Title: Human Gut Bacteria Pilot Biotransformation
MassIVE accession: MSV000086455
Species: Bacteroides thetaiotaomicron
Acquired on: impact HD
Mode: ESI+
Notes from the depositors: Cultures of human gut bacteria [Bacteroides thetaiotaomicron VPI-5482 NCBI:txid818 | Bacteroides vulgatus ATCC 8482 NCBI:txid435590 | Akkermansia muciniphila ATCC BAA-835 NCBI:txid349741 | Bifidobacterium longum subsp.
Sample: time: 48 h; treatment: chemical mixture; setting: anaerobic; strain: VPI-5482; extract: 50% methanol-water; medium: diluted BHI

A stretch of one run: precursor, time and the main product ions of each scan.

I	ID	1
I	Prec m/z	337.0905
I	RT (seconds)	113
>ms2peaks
98.929 ... 7
101.905 ... 52
119.919 ... 14
120.038 ... 5
137.932 ... 10
155.948 ... 5
176.960 ... 4
179.933 ... 50
196.967 ... 5
197.947 ... 100
198.955 ... 5
199.943 ... 10
215.960 ... 88
217.957 ... 7
235.060 ... 6
257.957 ... 7
275.968 ... 5
292.970 ... 5
337.091 ... 6
//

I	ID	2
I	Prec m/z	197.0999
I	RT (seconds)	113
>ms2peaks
70.013 ... 9
70.904 ... 14
72.027 ... 7
72.884 ... 13
90.899 ... 22
98.929 ... 53
111.942 ... 9
116.943 ... 31
132.919 ... 95
134.958 ... 18
138.027 ... 7
142.916 ... 21
148.937 ... 8
150.934 ... 100
152.973 ... 9
154.039 ... 11
155.940 ... 9
168.948 ... 10
173.952 ... 9
184.043 ... 16
195.060 ... 8
197.102 ... 8
//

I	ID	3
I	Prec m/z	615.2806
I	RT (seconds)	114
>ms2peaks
70.011 ... 4
129.062 ... 11
150.023 ... 9
181.067 ... 6
209.065 ... 7
222.098 ... 6
240.111 ... 14
247.089 ... 100
248.092 ... 16
249.087 ... 6
286.120 ... 5
351.154 ... 10
369.165 ... 19
615.282 ... 26
//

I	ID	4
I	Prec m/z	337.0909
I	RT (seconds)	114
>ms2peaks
98.929 ... 13
101.904 ... 46
119.919 ... 14
120.039 ... 8
137.933 ... 11
155.946 ... 8
176.956 ... 5
179.934 ... 56
194.971 ... 6
196.965 ... 4
197.946 ... 100
198.952 ... 4
199.944 ... 4
215.959 ... 84
257.953 ... 7
274.956 ... 4
275.966 ... 7
292.968 ... 6
337.089 ... 7
//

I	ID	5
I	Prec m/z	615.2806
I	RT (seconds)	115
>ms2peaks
70.012 ... 4
129.062 ... 13
150.022 ... 11
181.066 ... 4
195.083 ... 4
209.065 ... 9
222.099 ... 6
240.112 ... 16
247.088 ... 100
248.091 ... 14
286.123 ... 6
351.153 ... 13
369.165 ... 18
466.224 ... 5
615.281 ... 27
//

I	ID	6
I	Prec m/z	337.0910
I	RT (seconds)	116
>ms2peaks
98.930 ... 6
101.904 ... 53
110.028 ... 6
116.944 ... 7
119.920 ... 13
120.038 ... 7
137.932 ... 8
155.947 ... 10
176.956 ... 5
178.957 ... 4
179.933 ... 57
182.921 ... 6
194.971 ... 9
197.946 ... 100
198.956 ... 9
199.946 ... 5
215.959 ... 85
217.961 ... 5
257.955 ... 7
274.953 ... 5
292.968 ... 7
337.093 ... 7
//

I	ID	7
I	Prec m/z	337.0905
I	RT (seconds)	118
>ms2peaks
98.929 ... 8
101.904 ... 48
110.026 ... 7
116.944 ... 5
119.919 ... 19
120.039 ... 9
134.957 ... 6
137.933 ... 7
176.959 ... 7
179.933 ... 62
194.971 ... 5
196.966 ... 5
197.946 ... 100
198.961 ... 8
199.944 ... 9
215.959 ... 87
216.965 ... 7
217.957 ... 5
235.058 ... 5
257.956 ... 5
292.969 ... 5
337.096 ... 5
//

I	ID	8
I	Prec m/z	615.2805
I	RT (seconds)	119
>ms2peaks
70.012 ... 5
129.061 ... 10
150.023 ... 10
181.065 ... 5
209.065 ... 12
222.097 ... 8
240.111 ... 13
247.089 ... 100
248.092 ... 16
286.121 ... 5
351.156 ... 8
358.132 ... 7
369.161 ... 14
376.141 ... 6
466.227 ... 5
615.282 ... 27
//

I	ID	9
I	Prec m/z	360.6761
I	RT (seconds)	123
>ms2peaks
70.011 ... 26
83.994 ... 19
86.046 ... 15
110.027 ... 100
116.029 ... 68
129.063 ... 83
156.043 ... 20
163.042 ... 13
176.088 ... 21
187.079 ... 11
199.081 ... 14
223.128 ... 15
226.092 ... 11
227.078 ... 10
243.108 ... 13
244.110 ... 13
289.138 ... 15
292.969 ... 9
337.138 ... 13
355.153 ... 12
358.182 ... 10
360.674 ... 10
//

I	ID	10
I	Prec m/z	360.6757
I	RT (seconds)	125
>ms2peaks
70.012 ... 24
83.994 ... 11
84.031 ... 11
86.047 ... 17
104.987 ... 11
110.027 ... 100
116.028 ... 69
117.031 ... 9
129.062 ... 89
156.044 ... 24
163.046 ... 11
166.027 ... 10
167.033 ... 9
176.088 ... 32
181.029 ... 12
223.129 ... 13
226.093 ... 41
235.096 ... 12
251.126 ... 22
289.138 ... 22
335.078 ... 10
337.142 ... 17
//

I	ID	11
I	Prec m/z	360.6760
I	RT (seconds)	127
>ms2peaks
70.011 ... 16
83.994 ... 11
84.030 ... 28
86.046 ... 12
102.009 ... 7
110.028 ... 100
111.032 ... 8
116.028 ... 76
129.062 ... 98
156.042 ... 10
163.042 ... 10
166.027 ... 14
176.086 ... 23
177.092 ... 7
181.028 ... 9
223.130 ... 9
226.095 ... 25
235.097 ... 18
251.127 ... 13
253.108 ... 9
337.136 ... 8
355.149 ... 8
//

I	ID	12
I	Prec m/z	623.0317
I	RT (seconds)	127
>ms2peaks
289.924 ... 6
329.944 ... 4
331.939 ... 7
351.946 ... 6
393.960 ... 18
395.958 ... 4
413.967 ... 9
415.964 ... 8
455.980 ... 13
457.976 ... 4
475.989 ... 17
477.983 ... 31
540.003 ... 80
541.005 ... 9
558.013 ... 27
559.020 ... 4
623.032 ... 100
//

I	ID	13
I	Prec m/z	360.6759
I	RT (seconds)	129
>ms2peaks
70.010 ... 14
83.994 ... 13
84.031 ... 23
110.028 ... 95
111.031 ... 11
116.028 ... 72
129.062 ... 100
130.065 ... 9
156.042 ... 21
163.041 ... 8
166.027 ... 15
176.086 ... 19
223.130 ... 6
226.093 ... 21
235.096 ... 14
244.103 ... 8
251.126 ... 9
253.108 ... 8
289.141 ... 16
337.139 ... 8
355.154 ... 12
360.673 ... 8
//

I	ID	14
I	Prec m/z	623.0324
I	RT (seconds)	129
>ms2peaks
289.923 ... 4
331.943 ... 7
351.946 ... 5
353.943 ... 4
393.960 ... 14
413.968 ... 10
415.963 ... 11
455.981 ... 12
457.977 ... 4
475.987 ... 16
477.984 ... 30
540.003 ... 74
541.003 ... 9
558.015 ... 26
559.018 ... 4
623.032 ... 100
//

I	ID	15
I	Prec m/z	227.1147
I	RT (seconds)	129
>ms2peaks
67.996 ... 9
70.011 ... 8
71.992 ... 6
86.010 ... 71
86.046 ... 13
87.014 ... 7
114.012 ... 46
114.049 ... 45
125.031 ... 16
136.074 ... 40
138.043 ... 5
143.044 ... 11
144.044 ... 5
153.031 ... 6
153.104 ... 6
154.107 ... 7
170.034 ... 37
181.067 ... 6
182.085 ... 6
199.116 ... 31
200.121 ... 8
227.114 ... 100
//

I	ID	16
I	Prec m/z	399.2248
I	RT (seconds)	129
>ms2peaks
70.012 ... 6
84.032 ... 8
86.047 ... 8
110.028 ... 9
112.043 ... 7
115.045 ... 6
116.027 ... 6
129.027 ... 13
129.063 ... 15
132.062 ... 13
181.067 ... 14
209.065 ... 20
227.081 ... 7
240.123 ... 16
251.097 ... 13
268.121 ... 18
269.101 ... 10
271.156 ... 15
286.133 ... 100
287.134 ... 18
299.075 ... 8
399.226 ... 82
//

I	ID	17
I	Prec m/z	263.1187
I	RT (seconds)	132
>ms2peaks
70.012 ... 4
98.929 ... 8
103.009 ... 6
110.028 ... 7
116.028 ... 24
120.039 ... 100
121.044 ... 4
138.979 ... 7
156.994 ... 9
158.972 ... 5
167.949 ... 13
182.976 ... 19
185.963 ... 26
200.989 ... 45
//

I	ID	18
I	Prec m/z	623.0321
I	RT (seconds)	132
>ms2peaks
189.056 ... 4
289.926 ... 5
291.919 ... 4
331.938 ... 9
351.945 ... 7
353.942 ... 4
393.961 ... 16
413.970 ... 11
415.965 ... 14
455.981 ... 15
457.975 ... 4
475.988 ... 18
477.984 ... 33
540.002 ... 81
541.005 ... 8
558.015 ... 33
559.015 ... 4
623.032 ... 100
//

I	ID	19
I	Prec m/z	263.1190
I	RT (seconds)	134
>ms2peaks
70.011 ... 7
98.929 ... 5
103.008 ... 11
116.028 ... 19
116.942 ... 4
120.039 ... 100
121.043 ... 6
156.993 ... 6
167.951 ... 7
182.975 ... 12
185.964 ... 18
200.989 ... 20
//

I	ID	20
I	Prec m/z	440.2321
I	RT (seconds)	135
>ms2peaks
70.011 ... 12
86.010 ... 7
110.027 ... 15
116.027 ... 7
127.047 ... 68
129.062 ... 6
143.044 ... 12
155.047 ... 100
156.051 ... 11
171.044 ... 18
175.087 ... 9
183.119 ... 14
211.119 ... 5
227.078 ... 6
240.148 ... 11
255.124 ... 12
278.130 ... 8
284.106 ... 7
325.170 ... 7
416.216 ... 11
425.205 ... 13
440.233 ... 6
//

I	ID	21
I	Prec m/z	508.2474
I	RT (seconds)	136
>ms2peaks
86.047 ... 10
110.027 ... 100
111.030 ... 9
156.042 ... 6
166.027 ... 5
181.078 ... 6
209.076 ... 9
227.089 ... 64
228.092 ... 7
391.200 ... 29
392.203 ... 9
419.195 ... 20
420.198 ... 5
437.208 ... 5
508.249 ... 40
//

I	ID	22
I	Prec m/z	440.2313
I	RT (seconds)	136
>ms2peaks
70.011 ... 13
86.011 ... 9
86.046 ... 6
110.028 ... 8
116.028 ... 8
127.047 ... 93
129.063 ... 7
143.045 ... 21
155.047 ... 100
156.051 ... 13
171.044 ... 24
175.087 ... 7
183.119 ... 14
212.113 ... 6
240.147 ... 8
250.132 ... 8
255.123 ... 15
268.144 ... 7
278.129 ... 8
312.149 ... 8
416.218 ... 11
425.205 ... 18
//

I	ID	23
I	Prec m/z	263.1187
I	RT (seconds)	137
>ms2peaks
70.011 ... 5
98.929 ... 5
103.009 ... 8
116.028 ... 25
120.039 ... 100
121.044 ... 6
182.976 ... 5
185.964 ... 11
200.990 ... 14
//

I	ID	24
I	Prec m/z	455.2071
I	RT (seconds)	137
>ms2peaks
70.011 ... 15
83.994 ... 5
127.047 ... 5
155.047 ... 4
167.048 ... 8
169.100 ... 6
195.046 ... 9
213.060 ... 7
215.113 ... 100
216.116 ... 13
241.061 ... 5
//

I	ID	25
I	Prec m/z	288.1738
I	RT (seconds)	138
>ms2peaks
69.016 ... 6
72.027 ... 9
84.031 ... 5
86.047 ... 100
110.028 ... 4
116.028 ... 8
118.045 ... 23
129.063 ... 22
143.082 ... 12
171.078 ... 4
175.076 ... 16
//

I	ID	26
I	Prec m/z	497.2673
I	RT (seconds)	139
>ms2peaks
70.011 ... 7
127.046 ... 33
133.021 ... 7
155.047 ... 53
213.061 ... 14
230.089 ... 100
231.093 ... 13
240.147 ... 5
//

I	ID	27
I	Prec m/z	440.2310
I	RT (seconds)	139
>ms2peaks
70.012 ... 24
86.011 ... 17
86.048 ... 19
110.029 ... 18
116.029 ... 10
120.038 ... 9
127.046 ... 73
129.061 ... 22
143.047 ... 18
155.047 ... 100
156.050 ... 10
171.043 ... 31
183.119 ... 23
213.096 ... 11
240.147 ... 19
244.111 ... 11
255.127 ... 16
278.128 ... 12
284.107 ... 11
325.173 ... 9
416.218 ... 26
425.204 ... 21
//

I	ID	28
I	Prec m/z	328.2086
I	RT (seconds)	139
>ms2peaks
70.010 ... 23
72.028 ... 17
84.031 ... 13
86.047 ... 91
110.028 ... 20
116.029 ... 100
117.032 ... 16
129.064 ... 10
132.920 ... 9
142.915 ... 8
149.025 ... 18
150.933 ... 11
173.095 ... 11
173.929 ... 8
185.135 ... 92
188.893 ... 24
191.943 ... 13
192.933 ... 49
210.945 ... 87
213.131 ... 16
229.131 ... 9
251.954 ... 47
//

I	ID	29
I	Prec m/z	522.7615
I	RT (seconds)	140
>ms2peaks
70.011 ... 19
84.031 ... 13
86.047 ... 51
129.062 ... 31
130.010 ... 14
131.078 ... 20
148.024 ... 38
157.063 ... 21
185.062 ... 25
187.078 ... 10
235.070 ... 37
240.112 ... 23
242.126 ... 29
245.054 ... 14
332.131 ... 100
333.134 ... 15
356.175 ... 11
357.165 ... 12
373.160 ... 22
444.239 ... 14
472.233 ... 19
484.203 ... 13
//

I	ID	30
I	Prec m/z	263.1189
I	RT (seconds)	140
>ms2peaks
70.011 ... 5
103.009 ... 11
116.028 ... 23
120.039 ... 100
121.043 ... 7
185.964 ... 4
200.988 ... 6
//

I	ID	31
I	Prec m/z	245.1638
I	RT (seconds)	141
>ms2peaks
69.016 ... 6
86.047 ... 100
120.938 ... 4
156.992 ... 9
158.972 ... 6
167.951 ... 6
168.886 ... 8
171.871 ... 6
182.977 ... 11
185.964 ... 17
186.897 ... 14
200.991 ... 11
//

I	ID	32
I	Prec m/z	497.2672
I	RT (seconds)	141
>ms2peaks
70.011 ... 9
127.046 ... 32
133.022 ... 6
155.047 ... 58
156.047 ... 4
171.044 ... 6
175.087 ... 5
213.060 ... 10
230.089 ... 100
231.093 ... 12
240.150 ... 4
416.221 ... 6
//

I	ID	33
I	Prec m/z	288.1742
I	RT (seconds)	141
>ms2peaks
70.011 ... 19
72.027 ... 22
84.029 ... 11
86.047 ... 100
95.013 ... 7
110.029 ... 16
112.042 ... 9
116.026 ... 19
118.043 ... 9
120.041 ... 28
129.063 ... 86
130.026 ... 6
130.064 ... 8
132.067 ... 9
143.082 ... 36
144.086 ... 7
150.927 ... 5
152.913 ... 6
157.061 ... 6
175.077 ... 13
185.073 ... 8
188.937 ... 5
//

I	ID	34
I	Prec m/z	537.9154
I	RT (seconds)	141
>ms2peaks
86.011 ... 30
86.047 ... 17
110.028 ... 15
129.062 ... 14
143.044 ... 30
145.024 ... 48
155.045 ... 13
171.044 ... 65
173.023 ... 53
175.093 ... 14
177.071 ... 19
189.058 ... 27
215.114 ... 16
242.090 ... 41
288.062 ... 18
303.159 ... 22
331.146 ... 100
332.150 ... 19
350.179 ... 14
399.189 ... 19
416.217 ... 85
417.221 ... 17
//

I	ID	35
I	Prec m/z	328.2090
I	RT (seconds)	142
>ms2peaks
70.011 ... 10
72.028 ... 19
86.047 ... 52
110.028 ... 6
116.028 ... 100
120.040 ... 4
132.920 ... 4
149.023 ... 6
150.933 ... 6
185.135 ... 45
186.141 ... 4
190.935 ... 4
191.944 ... 4
192.931 ... 20
210.946 ... 19
213.132 ... 5
229.129 ... 12
251.952 ... 10
//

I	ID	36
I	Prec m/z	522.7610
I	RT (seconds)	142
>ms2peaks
70.010 ... 25
86.011 ... 29
86.047 ... 50
127.048 ... 38
129.062 ... 37
143.082 ... 16
148.025 ... 25
155.047 ... 60
157.061 ... 20
171.044 ... 30
185.064 ... 21
187.078 ... 77
203.073 ... 21
235.070 ... 27
240.114 ... 19
242.125 ... 26
244.105 ... 46
260.106 ... 26
309.143 ... 29
332.130 ... 74
357.165 ... 100
472.237 ... 31
//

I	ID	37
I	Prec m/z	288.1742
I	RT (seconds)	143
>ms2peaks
70.012 ... 15
72.026 ... 20
84.031 ... 9
86.047 ... 48
87.047 ... 5
110.028 ... 8
112.044 ... 5
116.028 ... 9
116.942 ... 5
118.046 ... 18
120.041 ... 7
129.062 ... 100
130.027 ... 8
132.062 ... 9
143.082 ... 18
157.066 ... 6
167.049 ... 6
170.925 ... 11
171.084 ... 7
175.076 ... 8
231.030 ... 4
231.099 ... 6
//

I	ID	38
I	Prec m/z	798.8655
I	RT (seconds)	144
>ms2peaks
143.081 ... 30
145.013 ... 18
171.043 ... 16
171.079 ... 17
244.106 ... 12
272.105 ... 49
442.223 ... 34
454.227 ... 15
511.250 ... 13
542.747 ... 19
543.251 ... 13
551.755 ... 100
552.255 ... 45
552.753 ... 21
632.778 ... 35
633.286 ... 16
713.812 ... 15
714.315 ... 22
714.811 ... 12
715.301 ... 12
796.380 ... 14
798.864 ... 17
//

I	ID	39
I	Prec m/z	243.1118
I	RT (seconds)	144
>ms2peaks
70.010 ... 6
83.995 ... 92
84.030 ... 21
86.047 ... 79
98.929 ... 100
101.902 ... 6
116.945 ... 35
120.038 ... 17
132.062 ... 17
133.067 ... 5
134.958 ... 17
138.952 ... 6
138.981 ... 9
139.965 ... 9
140.980 ... 11
152.972 ... 11
156.992 ... 10
166.061 ... 8
167.950 ... 25
182.975 ... 32
185.966 ... 31
200.989 ... 55
//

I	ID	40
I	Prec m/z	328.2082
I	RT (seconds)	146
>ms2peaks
70.010 ... 16
72.027 ... 29
83.994 ... 4
84.030 ... 5
86.047 ... 79
110.027 ... 14
115.044 ... 5
116.028 ... 100
117.033 ... 4
120.041 ... 4
129.063 ... 8
149.026 ... 5
185.135 ... 56
188.897 ... 13
192.934 ... 20
210.948 ... 23
211.081 ... 10
213.136 ... 8
229.129 ... 13
244.143 ... 9
251.952 ... 10
268.119 ... 4
//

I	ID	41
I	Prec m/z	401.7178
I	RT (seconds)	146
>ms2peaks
70.011 ... 25
84.031 ... 25
129.063 ... 25
130.010 ... 24
136.038 ... 34
147.040 ... 51
155.082 ... 7
181.104 ... 23
182.101 ... 7
183.119 ... 12
200.112 ... 11
227.079 ... 25
233.105 ... 25
244.107 ... 100
245.110 ... 11
247.120 ... 8
261.103 ... 12
281.180 ... 19
282.164 ... 11
299.190 ... 39
300.196 ... 8
396.251 ... 19
//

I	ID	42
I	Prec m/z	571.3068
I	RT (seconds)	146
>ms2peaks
70.011 ... 4
133.022 ... 5
197.099 ... 5
213.060 ... 9
215.113 ... 37
216.116 ... 5
230.090 ... 100
231.092 ... 11
243.112 ... 20
329.167 ... 6
//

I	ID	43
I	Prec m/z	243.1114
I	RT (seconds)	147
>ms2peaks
86.047 ... 12
98.929 ... 40
116.943 ... 25
130.025 ... 24
131.033 ... 14
134.957 ... 12
143.035 ... 13
144.044 ... 16
156.046 ... 17
157.054 ... 50
158.060 ... 17
167.041 ... 60
167.950 ... 11
168.047 ... 58
170.063 ... 26
171.072 ... 55
172.080 ... 86
182.066 ... 100
182.975 ... 16
185.965 ... 21
200.988 ... 22
228.077 ... 16
//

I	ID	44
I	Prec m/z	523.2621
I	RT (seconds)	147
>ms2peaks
70.011 ... 28
83.994 ... 13
86.047 ... 10
127.047 ... 45
129.062 ... 34
130.010 ... 12
155.046 ... 58
187.079 ... 21
199.081 ... 14
203.075 ... 15
215.116 ... 16
217.092 ... 100
218.094 ... 18
227.080 ... 14
244.109 ... 33
260.106 ... 11
309.141 ... 15
314.154 ... 19
357.164 ... 22
369.202 ... 11
394.150 ... 18
466.263 ... 11
//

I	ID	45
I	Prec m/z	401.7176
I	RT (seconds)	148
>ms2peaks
70.011 ... 28
84.031 ... 26
129.062 ... 27
130.010 ... 25
136.037 ... 36
147.040 ... 51
181.103 ... 25
182.099 ... 7
183.082 ... 8
183.118 ... 14
200.113 ... 11
219.124 ... 10
227.079 ... 25
233.105 ... 20
244.107 ... 100
245.108 ... 8
261.103 ... 17
271.197 ... 7
281.177 ... 14
282.165 ... 10
299.191 ... 45
396.251 ... 18
//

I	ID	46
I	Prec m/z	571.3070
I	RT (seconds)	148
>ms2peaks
70.012 ... 7
129.064 ... 6
133.022 ... 6
155.045 ... 5
171.045 ... 5
197.100 ... 4
213.060 ... 9
215.113 ... 38
216.118 ... 4
230.090 ... 100
231.093 ... 10
243.112 ... 23
329.168 ... 5
//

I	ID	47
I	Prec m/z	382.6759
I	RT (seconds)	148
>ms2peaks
70.011 ... 22
83.994 ... 12
84.031 ... 17
102.010 ... 18
110.027 ... 12
120.039 ... 11
129.062 ... 18
130.048 ... 13
147.076 ... 23
167.048 ... 37
178.018 ... 12
185.064 ... 14
195.048 ... 26
196.033 ... 27
217.107 ... 29
226.131 ... 13
244.143 ... 100
245.107 ... 9
245.146 ... 11
259.054 ... 13
264.115 ... 14
277.066 ... 10
//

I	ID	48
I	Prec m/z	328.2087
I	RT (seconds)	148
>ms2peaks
70.012 ... 44
72.027 ... 39
84.031 ... 13
86.047 ... 100
110.027 ... 46
112.045 ... 12
116.028 ... 98
120.037 ... 16
129.062 ... 32
132.918 ... 13
136.039 ... 21
151.048 ... 16
183.120 ... 21
185.136 ... 63
186.136 ... 14
191.943 ... 13
192.933 ... 65
210.946 ... 60
211.080 ... 23
215.113 ... 22
229.129 ... 44
251.950 ... 28
//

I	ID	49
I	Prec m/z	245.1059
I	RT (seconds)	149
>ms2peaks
84.032 ... 16
86.047 ... 100
87.050 ... 11
130.023 ... 23
132.062 ... 20
140.978 ... 13
144.043 ... 14
156.991 ... 20
157.053 ... 46
158.061 ... 12
167.040 ... 33
167.950 ... 15
168.048 ... 43
170.067 ... 23
171.072 ... 42
172.079 ... 90
182.065 ... 83
182.975 ... 17
184.077 ... 11
185.964 ... 35
186.900 ... 19
200.990 ... 32
//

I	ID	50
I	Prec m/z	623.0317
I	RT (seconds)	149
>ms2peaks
187.077 ... 5
331.939 ... 7
351.948 ... 6
353.942 ... 4
357.164 ... 7
393.961 ... 12
413.969 ... 9
415.963 ... 9
454.222 ... 18
455.226 ... 5
455.978 ... 15
475.987 ... 18
477.984 ... 32
511.252 ... 5
540.002 ... 78
541.004 ... 7
558.015 ... 26
559.012 ... 4
623.032 ... 100
//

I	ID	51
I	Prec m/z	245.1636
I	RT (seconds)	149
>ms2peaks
83.995 ... 6
84.031 ... 7
86.046 ... 100
87.050 ... 6
130.026 ... 8
132.063 ... 6
156.994 ... 7
157.053 ... 11
167.038 ... 15
167.951 ... 6
168.049 ... 14
168.887 ... 6
170.064 ... 7
171.071 ... 16
171.869 ... 6
172.078 ... 14
173.087 ... 6
182.065 ... 23
182.975 ... 7
183.065 ... 6
185.963 ... 14
200.990 ... 9
//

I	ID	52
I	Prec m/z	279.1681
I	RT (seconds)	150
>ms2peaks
70.010 ... 8
83.995 ... 4
84.031 ... 20
86.047 ... 15
98.929 ... 25
116.028 ... 34
116.944 ... 19
129.063 ... 100
130.065 ... 6
134.958 ... 6
176.958 ... 11
183.120 ... 7
194.973 ... 14
195.083 ... 5
210.132 ... 9
212.113 ... 9
212.984 ... 6
230.126 ... 22
256.145 ... 20
263.153 ... 4
//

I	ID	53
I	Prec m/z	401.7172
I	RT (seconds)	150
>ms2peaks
70.011 ... 39
84.031 ... 12
86.048 ... 17
129.063 ... 42
130.010 ... 24
136.037 ... 47
143.078 ... 14
147.040 ... 45
171.043 ... 13
175.089 ... 10
181.103 ... 20
183.084 ... 9
183.120 ... 16
219.124 ... 9
227.077 ... 18
233.108 ... 18
244.107 ... 100
245.107 ... 14
271.195 ... 9
281.179 ... 17
299.191 ... 31
396.252 ... 15
//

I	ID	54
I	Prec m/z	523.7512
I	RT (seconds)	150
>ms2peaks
70.011 ... 11
86.047 ... 9
110.027 ... 13
129.062 ... 10
133.023 ... 10
171.046 ... 4
199.080 ... 7
203.077 ... 7
217.093 ... 100
218.095 ... 10
226.097 ... 4
227.086 ... 12
231.073 ... 6
244.069 ... 11
244.107 ... 15
314.154 ... 15
359.111 ... 5
487.213 ... 6
//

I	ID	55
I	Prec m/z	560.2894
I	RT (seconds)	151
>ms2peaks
70.010 ... 18
84.031 ... 7
86.048 ... 13
110.027 ... 8
120.040 ... 8
127.048 ... 8
129.063 ... 21
155.047 ... 10
156.040 ... 7
157.099 ... 16
171.043 ... 9
173.060 ... 8
185.060 ... 6
203.074 ... 40
217.093 ... 100
218.095 ... 17
230.126 ... 13
231.074 ... 46
232.082 ... 7
244.107 ... 8
256.141 ... 9
329.203 ... 15
//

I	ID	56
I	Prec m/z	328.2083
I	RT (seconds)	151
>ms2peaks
70.011 ... 50
72.028 ... 17
83.995 ... 8
84.031 ... 9
86.047 ... 37
98.015 ... 9
110.027 ... 15
116.028 ... 18
120.038 ... 11
129.062 ... 20
132.919 ... 13
149.023 ... 8
150.931 ... 8
169.101 ... 11
183.119 ... 8
185.136 ... 11
188.894 ... 6
192.934 ... 18
210.946 ... 26
229.131 ... 100
230.135 ... 16
251.955 ... 9
//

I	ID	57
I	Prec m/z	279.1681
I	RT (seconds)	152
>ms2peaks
70.011 ... 10
72.029 ... 9
84.031 ... 27
98.929 ... 100
110.028 ... 10
116.028 ... 17
116.944 ... 30
117.031 ... 8
129.062 ... 95
130.065 ... 11
134.959 ... 29
152.976 ... 8
158.963 ... 8
176.959 ... 43
183.121 ... 8
194.971 ... 49
195.080 ... 8
212.112 ... 7
212.982 ... 18
230.122 ... 17
256.148 ... 17
270.165 ... 7
//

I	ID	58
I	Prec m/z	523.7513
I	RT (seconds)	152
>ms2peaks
70.010 ... 8
86.047 ... 7
110.027 ... 6
120.040 ... 5
129.063 ... 12
147.039 ... 17
155.046 ... 4
171.044 ... 6
201.097 ... 9
217.093 ... 17
226.094 ... 5
227.082 ... 9
229.095 ... 8
244.106 ... 100
245.094 ... 17
314.157 ... 6
//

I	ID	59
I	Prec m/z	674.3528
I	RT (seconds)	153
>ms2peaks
147.040 ... 10
233.105 ... 15
244.107 ... 100
245.110 ... 12
261.102 ... 8
268.145 ... 6
407.184 ... 4
504.241 ... 18
505.244 ... 5
//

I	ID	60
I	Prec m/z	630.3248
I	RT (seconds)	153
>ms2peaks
129.062 ... 5
147.040 ... 14
227.077 ... 5
240.111 ... 9
244.107 ... 100
245.109 ... 14
369.180 ... 7
387.193 ... 7
391.188 ... 11
484.250 ... 5
630.326 ... 30
//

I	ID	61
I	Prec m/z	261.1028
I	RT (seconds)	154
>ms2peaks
86.012 ... 15
98.929 ... 38
103.010 ... 11
114.012 ... 22
116.943 ... 22
120.039 ... 100
121.043 ... 5
131.012 ... 5
134.958 ... 14
152.974 ... 5
156.991 ... 5
169.030 ... 5
170.036 ... 60
170.064 ... 10
182.976 ... 11
185.965 ... 13
200.991 ... 14
233.107 ... 4
261.104 ... 10
//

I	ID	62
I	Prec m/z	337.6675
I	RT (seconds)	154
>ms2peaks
70.011 ... 34
72.028 ... 17
84.031 ... 10
86.011 ... 10
101.904 ... 9
116.029 ... 8
129.062 ... 12
130.010 ... 25
136.038 ... 36
143.081 ... 70
144.086 ... 9
147.040 ... 54
171.081 ... 11
179.933 ... 26
197.946 ... 46
215.960 ... 43
227.080 ... 23
233.105 ... 52
244.107 ... 100
245.110 ... 9
261.103 ... 40
299.193 ... 10
//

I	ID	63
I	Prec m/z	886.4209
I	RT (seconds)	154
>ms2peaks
227.074 ... 5
244.106 ... 12
296.107 ... 8
296.143 ... 5
324.140 ... 22
393.167 ... 8
409.233 ... 4
437.232 ... 17
522.217 ... 7
540.229 ... 7
551.278 ... 7
573.286 ... 9
630.318 ... 4
635.308 ... 6
653.317 ... 23
654.316 ... 12
670.342 ... 100
671.345 ... 35
672.340 ... 9
767.365 ... 5
868.417 ... 4
886.423 ... 33
//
